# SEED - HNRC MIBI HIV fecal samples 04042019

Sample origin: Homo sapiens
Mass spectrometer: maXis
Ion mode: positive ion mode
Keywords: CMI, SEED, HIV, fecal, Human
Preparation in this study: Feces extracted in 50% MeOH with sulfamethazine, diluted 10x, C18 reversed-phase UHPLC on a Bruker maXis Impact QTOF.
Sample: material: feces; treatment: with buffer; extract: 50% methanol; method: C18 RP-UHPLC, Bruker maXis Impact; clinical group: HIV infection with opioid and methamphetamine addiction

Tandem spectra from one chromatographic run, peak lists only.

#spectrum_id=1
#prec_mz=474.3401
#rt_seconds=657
m/z        INTENSITY
---------------------
474.3404   100
208.0436   16
209.0502   7
210.0502   1

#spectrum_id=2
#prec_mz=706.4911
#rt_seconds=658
m/z        INTENSITY
---------------------
706.4946   100
419.2553   12
625.3965   11
133.0876   8
703.5348   8
552.3306   7
233.1950   7
357.0659   7
165.0930   6
277.2150   6
704.5448   6
73.0475    6
607.4089   6
702.5193   6
582.3817   6
266.9996   5

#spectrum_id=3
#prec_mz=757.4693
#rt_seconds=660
m/z        INTENSITY
---------------------
757.4714   100
755.5223   3
754.7562   3
472.2305   3
754.8437   2
755.1845   2
754.4833   2
755.0110   1
490.3426   1
755.7846   1
458.2038   1
692.4627   1
416.3124   1

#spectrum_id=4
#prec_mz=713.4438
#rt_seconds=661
m/z        INTENSITY
---------------------
713.4443   100
460.2840   5
710.4786   3
642.5121   2
710.7239   2
710.2308   2
461.2908   1
709.9768   1
444.3353   1
711.2367   1
710.1704   1
643.5101   1
409.2740   1
644.5868   1

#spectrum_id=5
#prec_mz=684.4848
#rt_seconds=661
m/z        INTENSITY
---------------------
684.4856   100
615.4930   86
616.4955   26
617.5023   12
681.5704   9
682.6526   7
625.3837   6
90.9763    5

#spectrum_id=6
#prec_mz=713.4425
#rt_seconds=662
m/z        INTENSITY
---------------------
713.4427   100
642.5167   12
643.5240   4
460.2791   3
641.5085   3
644.5925   3
709.9744   2
710.2307   2
710.4854   2
199.0994   1
644.5239   1
710.9913   1

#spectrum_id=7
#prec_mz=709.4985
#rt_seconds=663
m/z        INTENSITY
---------------------
641.5106   100
642.5146   50
706.9993   13
707.5081   9
706.4963   9
643.5059   7
707.1672   6
468.2926   4
277.2164   3
644.5999   3
444.3252   3
644.5225   3
625.3867   3
327.2278   2
90.9780    2
337.2816   2
89.0603    2

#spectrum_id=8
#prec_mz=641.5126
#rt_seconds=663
m/z        INTENSITY
---------------------
641.5107   100
355.0708   9
285.0157   7
427.9702   6
581.3621   6
639.5165   6

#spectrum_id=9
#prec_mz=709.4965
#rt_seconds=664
m/z        INTENSITY
---------------------
641.5116   100
642.5128   48
706.4961   12
643.5146   11
706.9951   6
277.2179   4
707.1550   4
707.5092   4
90.9785    4
133.0864   3
707.5616   3
448.2574   3
325.2172   2
327.2256   2
644.5978   2
165.0956   2

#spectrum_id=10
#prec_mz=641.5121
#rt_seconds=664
m/z        INTENSITY
---------------------
641.5113   100
361.2339   9
237.0808   5

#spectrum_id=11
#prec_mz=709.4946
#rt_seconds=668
m/z        INTENSITY
---------------------
641.5101   100
642.5172   46
707.1658   11
643.5176   11
706.4951   6
707.5689   5
644.6003   4
233.1938   4
277.2164   4
339.2937   3
444.3369   3
707.4988   3
278.2224   3
706.9984   2

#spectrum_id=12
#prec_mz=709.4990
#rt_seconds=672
m/z        INTENSITY
---------------------
641.5122   100
642.5165   46
706.4935   8
707.1722   7
133.0867   7
643.5266   7
644.6028   5
277.2164   5
233.1924   4
444.3322   3
625.3939   3
90.9748    3
709.4962   3
89.0611    3

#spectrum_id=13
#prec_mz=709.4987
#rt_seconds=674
m/z        INTENSITY
---------------------
641.5101   100
642.5117   50
707.1808   19
643.5181   14
707.5603   11
444.3339   10
187.0399   10
625.3981   8
706.5679   8
706.9988   7
277.2220   7

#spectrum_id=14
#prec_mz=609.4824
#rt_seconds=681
m/z        INTENSITY
---------------------
327.2274   100
609.4822   43
328.2307   18
329.2373   2
607.5250   2
589.5059   2
266.2827   1

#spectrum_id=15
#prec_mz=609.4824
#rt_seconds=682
m/z        INTENSITY
---------------------
327.2273   100
609.4815   36
328.2299   19
329.2355   2
589.5103   1

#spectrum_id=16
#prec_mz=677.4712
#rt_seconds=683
m/z        INTENSITY
---------------------
327.2281   100
609.4847   87
610.4886   33
328.2308   14
611.4851   7
329.2410   4
609.4001   4
199.0272   3
675.4941   3
435.2660   3
339.1821   3
610.4338   3

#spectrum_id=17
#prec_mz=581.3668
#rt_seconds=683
m/z        INTENSITY
---------------------
581.3649   100
327.2269   12
301.2115   8
328.2290   2
302.2180   2
579.4947   1
579.3560   1

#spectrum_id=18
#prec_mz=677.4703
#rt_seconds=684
m/z        INTENSITY
---------------------
609.4830   100
327.2290   84
610.4839   48
328.2314   24
611.4788   5

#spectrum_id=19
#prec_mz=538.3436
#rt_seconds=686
m/z        INTENSITY
---------------------
282.2802   100
538.3427   96
299.3070   24
283.2828   22
281.2967   19
300.3089   3
256.2624   2
200.1032   2
311.2957   2
499.2767   2

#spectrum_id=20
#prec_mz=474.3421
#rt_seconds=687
m/z        INTENSITY
---------------------
474.3393   100
208.0422   21
209.0506   6
471.3315   5

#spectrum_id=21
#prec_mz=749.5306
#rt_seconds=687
m/z        INTENSITY
---------------------
703.5240   100
704.5288   48
747.0070   18
419.2554   14
705.5314   11
746.7523   9
747.2556   9
747.5042   7
420.2517   6
327.2323   5
746.5046   5
610.4839   4
747.6284   4
669.4185   4
133.0869   4
706.5367   4
587.5045   3
745.8552   3

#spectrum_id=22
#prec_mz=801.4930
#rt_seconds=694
m/z        INTENSITY
---------------------
801.4943   100
643.5287   7
713.4468   4
669.4235   4

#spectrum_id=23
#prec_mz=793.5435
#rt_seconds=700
m/z        INTENSITY
---------------------
793.5439   100
713.4434   4
625.3779   4
669.4151   3
451.2267   3
277.2198   2
643.5266   2
790.2912   2
233.1917   2
791.5683   2
790.5222   2
355.0669   2
757.4796   2
644.5295   2
670.4260   2
671.4308   2

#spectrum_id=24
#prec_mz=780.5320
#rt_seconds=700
m/z        INTENSITY
---------------------
780.5337   100
643.5239   15
713.4357   8
644.5245   5
777.5566   4
757.4824   4

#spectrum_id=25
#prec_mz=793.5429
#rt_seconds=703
m/z        INTENSITY
---------------------
793.5441   100
713.4384   12
714.4489   6
233.1944   5
644.5388   4

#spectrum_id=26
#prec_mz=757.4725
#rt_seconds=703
m/z        INTENSITY
---------------------
757.4690   100
693.5596   2
625.3866   1

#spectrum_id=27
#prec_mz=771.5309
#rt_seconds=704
m/z        INTENSITY
---------------------
771.5300   100
643.5220   5
713.4406   4
669.4153   4
581.3660   3
714.4556   3
768.5190   3
626.3995   3
468.1569   3
769.0006   2
768.7703   2
705.5729   2
625.3917   2

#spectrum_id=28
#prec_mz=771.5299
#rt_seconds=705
m/z        INTENSITY
---------------------
771.5276   100
277.2181   6
643.5202   6
713.4424   5
233.1865   5
769.5545   5
644.5240   4
768.5308   4
769.2720   3
581.3599   3
757.4761   3

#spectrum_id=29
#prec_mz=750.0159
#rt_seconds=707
m/z        INTENSITY
---------------------
750.0178   100
669.4164   11
746.5542   7
670.4268   6
277.2184   6
625.3842   6
133.0853   5
746.7445   5
713.4503   4
748.0333   4
746.5024   3
747.5773   3
165.0904   3
276.1912   3
747.0010   3

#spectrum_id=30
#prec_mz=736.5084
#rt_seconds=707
m/z        INTENSITY
---------------------
736.5093   100
669.4193   16
474.3351   16
670.4086   9
713.4816   5
734.5214   5
